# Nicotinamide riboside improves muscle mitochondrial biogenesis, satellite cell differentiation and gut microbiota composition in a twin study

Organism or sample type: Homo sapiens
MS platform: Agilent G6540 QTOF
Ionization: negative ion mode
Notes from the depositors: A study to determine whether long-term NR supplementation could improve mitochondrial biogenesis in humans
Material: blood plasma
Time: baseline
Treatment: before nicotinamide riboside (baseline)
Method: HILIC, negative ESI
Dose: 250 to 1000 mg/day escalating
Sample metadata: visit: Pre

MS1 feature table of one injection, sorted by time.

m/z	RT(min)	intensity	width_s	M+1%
316.988	1.49	1.2e3	7	-
334.996	1.49	1.2e3	17	-
629.003	1.49	1.1e3	17	-
332.996	1.49	1.1e3	12	-
659.003	1.49	9.8e2	12	-
723.001	1.49	9.8e2	26	-
590.994	1.49	9.8e2	39	-
538.995	1.49	9.7e2	23	-
537.007	1.49	9.4e2	4	-
548.219	1.49	8.3e2	2	-
715.005	1.49	8.2e2	20	-
392.990	1.50	1.3e3	10	-
444.990	1.50	1.2e3	18	-
354.990	1.50	1.2e3	10	-
402.996	1.50	1.1e3	39	-
743.004	1.50	1.0e3	26	-
575.253	1.50	1.0e3	3	-
648.998	1.50	9.6e2	13	-
781.002	1.50	9.1e2	26	-
521.001	1.50	9.0e2	20	-
546.218	1.50	8.2e2	3	-
640.999	1.51	1.0e3	23	-
450.993	1.51	1.0e3	5	-
366.989	1.51	9.6e2	9	-
182.825	1.51	9.6e2	2	-
797.000	1.51	9.4e2	51	-
637.003	1.51	9.2e2	26	-
224.763	1.51	8.8e2	6	-
739.004	1.51	8.6e2	12	-
689.001	1.51	8.6e2	27	-
777.006	1.51	8.3e2	39	-
494.993	1.51	8.1e2	5	-
406.995	1.52	1.2e3	45	-
665.001	1.52	1.1e3	50	-
655.004	1.52	1.1e3	7	-
302.993	1.52	1.1e3	15	-
524.999	1.52	1.0e3	13	-
80.917	1.52	9.9e2	3	-
475.002	1.52	9.7e2	11	-
78.919	1.52	9.1e2	3	-
624.997	1.52	9.0e2	22	-
561.000	1.52	8.8e2	15	-
733.000	1.52	8.2e2	17	-
532.995	1.53	1.1e3	26	-
694.996	1.53	1.0e3	5	-
581.002	1.53	9.7e2	10	-
683.003	1.53	9.7e2	29	-
768.998	1.53	9.6e2	6	-
460.997	1.53	9.3e2	5	-
381.000	1.53	9.3e2	9	-
663.005	1.53	9.2e2	17	-
667.000	1.53	9.0e2	20	-
630.994	1.53	8.9e2	8	-
300.990	1.53	8.6e2	7	-
757.000	1.53	8.0e2	13	-
462.998	1.54	1.1e3	35	-
426.993	1.54	1.1e3	27	-
579.005	1.54	1.0e3	18	-
470.993	1.54	1.0e3	6	-
226.992	1.54	1.0e3	10	-
652.998	1.54	9.9e2	28	-
734.998	1.54	8.6e2	7	-
672.997	1.54	8.2e2	25	-
889.016	1.54	8.1e2	7	-
518.993	1.55	1.1e3	48	-
765.004	1.55	1.1e3	9	-
448.998	1.55	1.1e3	26	-
436.992	1.55	1.0e3	7	-
522.996	1.55	1.0e3	23	-
498.996	1.55	9.8e2	8	-
703.000	1.55	8.6e2	32	-
340.996	1.55	8.0e2	6	-
341.002	1.56	1.2e3	10	-
685.001	1.56	8.6e2	29	-
961.012	1.56	8.5e2	15	-
731.001	1.56	8.4e2	35	-
558.999	1.57	1.1e3	28	-
632.998	1.57	1.1e3	13	-
280.989	1.57	9.6e2	6	-
677.001	1.57	8.3e2	26	-
1033.991	1.57	7.9e2	13	-
279.039	1.58	1.3e3	4	-
342.987	1.58	1.0e3	4	-
194.103	1.58	9.5e2	2	-
615.006	1.59	1.1e3	5	-
415.001	1.59	1.0e3	5	-
793.006	1.60	8.9e2	59	-
507.003	1.61	1.0e3	4	-
666.995	1.61	9.2e2	4	-
709.003	1.61	8.6e2	49	-
346.998	1.61	8.2e2	6	-
404.992	1.61	8.1e2	5	-
428.995	1.62	9.6e2	13	-
695.003	1.62	9.4e2	33	-
545.002	1.62	9.0e2	4	-
354.997	1.63	9.5e2	6	-
693.009	1.63	8.8e2	9	-
472.995	1.64	1.1e3	6	-
537.000	1.64	1.1e3	17	-
424.992	1.64	1.1e3	49	-
628.999	1.64	9.8e2	14	-
444.995	1.64	8.9e2	23	-
478.995	1.64	8.8e2	9	-
729.004	1.64	8.3e2	29	-
584.998	1.65	1.0e3	28	-
582.998	1.65	1.0e3	12	-
392.992	1.65	9.4e2	5	-
342.994	1.65	9.3e2	6	-
513.001	1.65	9.0e2	7	-
446.995	1.65	9.0e2	14	-
372.995	1.65	8.0e2	4	-
274.995	1.66	1.2e3	8	-
823.006	1.66	7.9e2	34	-
646.996	1.67	1.1e3	6	-
499.002	1.67	1.1e3	4	-
223.001	1.67	9.7e2	7	-
560.996	1.67	8.5e2	20	-
635.002	1.67	8.5e2	10	-
414.995	1.67	8.3e2	11	-
534.995	1.67	8.1e2	4	-
766.994	1.67	8.1e2	8	-
482.997	1.68	1.2e3	20	-
256.987	1.68	1.0e3	5	-
436.998	1.68	9.0e2	6	-
402.999	1.68	8.8e2	6	-
760.995	1.68	8.1e2	6	-
699.003	1.68	8.1e2	24	-
450.994	1.69	1.1e3	12	-
386.992	1.69	1.0e3	20	-
625.004	1.69	9.4e2	11	-
328.988	1.69	9.2e2	13	-
893.002	1.69	9.0e2	31	-
571.001	1.69	8.9e2	12	-
404.999	1.69	8.9e2	7	-
763.001	1.69	8.3e2	7	-
292.985	1.69	8.1e2	3	-
539.004	1.69	8.1e2	12	-
364.995	1.69	7.9e2	16	-
486.995	1.69	7.9e2	5	-
550.996	1.70	9.6e2	21	-
631.001	1.70	9.4e2	44	-
477.001	1.70	8.7e2	10	-
649.001	1.70	8.3e2	42	-
458.996	1.71	9.3e2	4	-
439.002	1.71	8.9e2	7	-
320.996	1.71	8.8e2	20	-
556.998	1.72	1.0e3	6	-
697.003	1.72	9.8e2	48	-
354.991	1.72	9.3e2	12	-
542.998	1.72	8.2e2	3	-
578.996	1.73	1.2e3	8	-
555.002	1.73	9.8e2	12	-
242.988	1.73	8.0e2	20	-
540.992	1.74	1.1e3	7	-
659.000	1.74	9.2e2	46	-
747.010	1.74	9.0e2	10	-
390.995	1.74	8.7e2	6	-
811.006	1.74	8.0e2	13	-
474.995	1.75	1.1e3	16	-
765.001	1.75	8.5e2	18	-
614.995	1.76	1.1e3	12	-
292.987	1.76	9.3e2	5	-
448.997	1.76	8.9e2	31	-
703.000	1.76	8.9e2	17	-
706.999	1.76	8.7e2	31	-
787.002	1.76	8.1e2	15	50
406.998	1.77	1.1e3	10	-
360.995	1.77	9.7e2	6	-
693.002	1.77	9.1e2	7	-
727.003	1.77	8.7e2	13	-
647.001	1.77	8.4e2	18	-
621.002	1.77	8.1e2	12	-
389.002	1.77	8.0e2	4	-
531.001	1.78	1.1e3	23	-
651.002	1.78	9.7e2	26	-
416.996	1.78	9.3e2	9	-
586.998	1.79	1.1e3	21	-
662.997	1.79	9.2e2	7	-
402.992	1.79	8.8e2	10	-
536.997	1.79	8.3e2	4	-
827.004	1.79	7.9e2	30	-
638.995	1.80	1.0e3	7	-
568.998	1.80	9.0e2	21	-
519.000	1.80	8.8e2	9	-
739.003	1.80	8.1e2	16	-
506.994	1.81	1.2e3	49	-
454.998	1.81	1.1e3	28	-
500.998	1.81	1.0e3	9	-
496.997	1.81	9.6e2	6	-
444.993	1.81	9.6e2	9	-
656.999	1.81	8.8e2	13	-
240.993	1.81	8.6e2	16	-
606.992	1.82	7.9e2	4	-
524.995	1.83	1.1e3	61	-
362.993	1.83	9.9e2	13	-
484.995	1.83	9.7e2	28	-
715.005	1.83	9.5e2	6	44
636.998	1.83	8.7e2	11	-
402.999	1.84	1.0e3	17	-
545.000	1.84	1.0e3	4	-
883.013	1.84	8.0e2	22	-
755.003	1.84	7.9e2	29	-
374.992	1.85	1.2e3	15	-
368.990	1.85	1.2e3	21	-
452.991	1.85	1.0e3	8	-
487.000	1.85	9.2e2	11	-
428.998	1.85	9.0e2	18	-
352.993	1.85	8.3e2	5	-
324.991	1.86	1.2e3	6	-
635.003	1.86	1.2e3	17	-
513.000	1.86	1.1e3	9	-
342.991	1.86	9.6e2	2	-
711.002	1.86	9.4e2	23	-
434.994	1.86	9.1e2	4	-
242.988	1.86	9.0e2	11	-
430.997	1.86	8.7e2	11	-
749.000	1.86	8.6e2	24	-
341.003	1.86	8.6e2	7	-
197.006	1.86	8.4e2	5	-
743.002	1.86	8.4e2	12	-
304.987	1.86	8.0e2	5	-
846.996	1.86	7.9e2	18	-
256.985	1.87	1.1e3	5	-
581.001	1.87	1.1e3	32	-
690.999	1.87	1.0e3	15	-
594.999	1.87	9.8e2	10	-
481.000	1.87	9.7e2	24	-
733.010	1.87	9.3e2	4	-
366.993	1.87	8.9e2	14	-
460.994	1.87	8.1e2	13	-
316.994	1.88	1.1e3	11	-
502.996	1.88	1.1e3	22	-
438.995	1.88	1.1e3	17	-
542.998	1.88	1.0e3	26	-
334.993	1.88	1.0e3	13	-
675.001	1.88	9.6e2	13	-
607.000	1.88	9.0e2	28	-
278.991	1.88	8.7e2	13	-
727.007	1.88	8.2e2	9	-
661.000	1.88	8.1e2	16	-
556.996	1.88	8.0e2	17	-
466.995	1.89	1.2e3	12	-
346.994	1.89	1.0e3	32	-
340.994	1.89	9.2e2	3	-
440.997	1.90	1.2e3	22	-
609.007	1.90	9.6e2	3	-
859.006	1.90	8.9e2	28	-
412.994	1.90	8.5e2	5	-
575.000	1.90	8.5e2	10	-
619.002	1.90	8.5e2	11	-
468.995	1.90	8.5e2	10	-
626.995	1.90	8.3e2	6	-
380.992	1.90	8.3e2	13	-
799.011	1.90	8.2e2	11	-
388.994	1.90	8.1e2	10	-
576.998	1.91	1.0e3	13	-
426.994	1.91	9.8e2	13	-
549.001	1.91	9.7e2	10	-
570.996	1.91	9.3e2	20	-
612.996	1.91	8.9e2	17	-
623.008	1.91	8.3e2	6	-
843.007	1.91	8.1e2	22	-
462.999	1.92	1.1e3	20	-
336.992	1.92	1.0e3	29	-
416.998	1.92	9.6e2	13	-
414.996	1.92	9.5e2	10	-
578.997	1.92	9.4e2	4	-
693.005	1.92	9.3e2	6	-
633.000	1.92	9.1e2	20	-
611.000	1.92	8.8e2	23	-
352.997	1.92	8.5e2	11	-
783.002	1.92	8.1e2	6	-
400.993	1.93	1.2e3	26	-
529.002	1.93	1.2e3	32	-
695.000	1.93	1.1e3	21	-
537.003	1.93	9.8e2	20	-
508.997	1.93	9.3e2	7	-
639.003	1.93	8.5e2	6	-
545.000	1.94	9.4e2	11	-
777.009	1.94	8.0e2	27	-
520.996	1.95	1.2e3	31	-
384.995	1.95	8.7e2	17	-
833.010	1.95	7.9e2	21	-
487.000	1.96	9.8e2	4	-
567.002	1.96	9.0e2	8	-
622.998	1.96	8.4e2	9	-
715.009	1.96	8.0e2	13	-
526.994	1.97	1.0e3	12	-
366.999	1.97	1.0e3	10	-
322.991	1.97	8.5e2	4	-
785.002	1.97	8.3e2	28	-
396.991	1.98	1.1e3	6	-
344.989	1.98	1.1e3	7	-
662.999	1.98	7.9e2	12	-
538.998	1.98	7.9e2	18	-
552.998	2.00	1.2e3	35	-
240.989	2.00	8.4e2	8	-
620.997	2.00	8.4e2	11	-
259.000	2.00	8.0e2	7	-
679.002	2.01	1.0e3	35	-
472.997	2.01	1.0e3	13	-
536.995	2.01	9.0e2	8	-
157.037	2.01	9.0e2	2	-
703.001	2.01	8.4e2	28	-
342.985	2.02	1.0e3	4	-
561.002	2.02	9.9e2	10	-
298.997	2.02	8.5e2	7	-
495.000	2.03	1.0e3	12	-
436.997	2.03	9.7e2	10	-
316.988	2.03	9.0e2	7	-
564.998	2.03	8.7e2	12	-
378.997	2.03	8.2e2	7	-
585.000	2.03	8.0e2	2	-
566.991	2.04	9.7e2	6	-
410.996	2.04	9.1e2	12	-
731.001	2.04	8.9e2	4	-
492.992	2.04	8.9e2	11	-
747.003	2.04	8.8e2	27	-
259.000	2.04	8.5e2	35	-
324.991	2.04	8.5e2	6	-
467.002	2.04	8.4e2	6	-
426.997	2.05	1.0e3	3	-
420.992	2.05	1.0e3	11	-
579.004	2.05	9.6e2	6	-
474.998	2.05	9.5e2	11	-
672.997	2.05	9.0e2	7	-
496.993	2.05	8.6e2	10	-
509.001	2.05	8.5e2	5	-
663.009	2.05	8.0e2	8	-
552.993	2.06	9.4e2	13	-
688.998	2.06	9.0e2	16	-
292.991	2.06	8.7e2	5	-
789.005	2.06	8.3e2	61	-
710.997	2.06	8.1e2	9	-
498.998	2.07	1.1e3	39	-
450.999	2.07	9.9e2	6	-
550.998	2.07	9.5e2	9	-
648.993	2.07	9.3e2	7	-
751.001	2.07	9.1e2	37	-
296.994	2.07	9.1e2	19	-
338.997	2.08	1.1e3	11	-
468.996	2.08	1.1e3	5	-
655.000	2.08	9.8e2	13	-
352.990	2.08	9.2e2	8	-
592.996	2.08	8.9e2	9	-
745.001	2.08	8.0e2	17	-
364.994	2.09	9.7e2	10	-
302.993	2.09	8.3e2	6	-
683.005	2.09	8.1e2	14	-
466.995	2.10	1.0e3	24	-
547.003	2.10	9.1e2	16	-
512.992	2.10	8.9e2	10	-
226.995	2.10	8.2e2	4	-
442.994	2.10	8.1e2	15	-
766.990	2.10	8.0e2	6	-
516.995	2.11	1.0e3	73	-
487.000	2.11	1.0e3	20	-
430.995	2.11	9.4e2	26	-
392.993	2.12	1.1e3	26	-
644.993	2.12	1.0e3	10	-
705.006	2.12	8.6e2	19	-
334.990	2.12	8.2e2	7	-
695.000	2.12	8.1e2	7	-
945.010	2.12	8.0e2	17	-
585.003	2.13	9.2e2	7	-
426.987	2.13	8.9e2	6	-
551.003	2.13	8.1e2	7	-
318.984	2.14	1.2e3	21	-
687.003	2.14	1.1e3	17	-
596.993	2.14	8.9e2	6	-
605.000	2.15	1.1e3	50	-
681.004	2.15	9.5e2	20	-
634.999	2.15	8.9e2	15	-
394.993	2.15	8.2e2	6	-
370.996	2.16	9.9e2	10	-
562.999	2.16	9.0e2	25	-
360.991	2.16	9.0e2	10	-
514.998	2.16	8.5e2	14	-
314.991	2.17	1.2e3	15	-
615.005	2.17	1.0e3	4	-
392.989	2.17	9.9e2	13	-
228.993	2.17	9.1e2	20	-
569.010	2.17	8.4e2	4	-
378.999	2.17	8.4e2	20	-
402.998	2.18	1.1e3	6	-
594.998	2.18	9.9e2	29	-
322.996	2.18	9.5e2	7	-
500.992	2.18	9.3e2	10	-
627.009	2.18	8.9e2	10	-
771.001	2.18	8.9e2	29	-
679.004	2.18	8.0e2	7	-
727.010	2.18	7.9e2	7	-
434.998	2.19	1.0e3	13	-
492.985	2.19	8.8e2	6	-
815.002	2.19	8.6e2	24	-
256.986	2.19	7.9e2	13	-
452.998	2.20	1.1e3	29	-
368.992	2.20	1.1e3	17	-
530.998	2.20	1.0e3	62	-
603.004	2.20	9.1e2	13	-
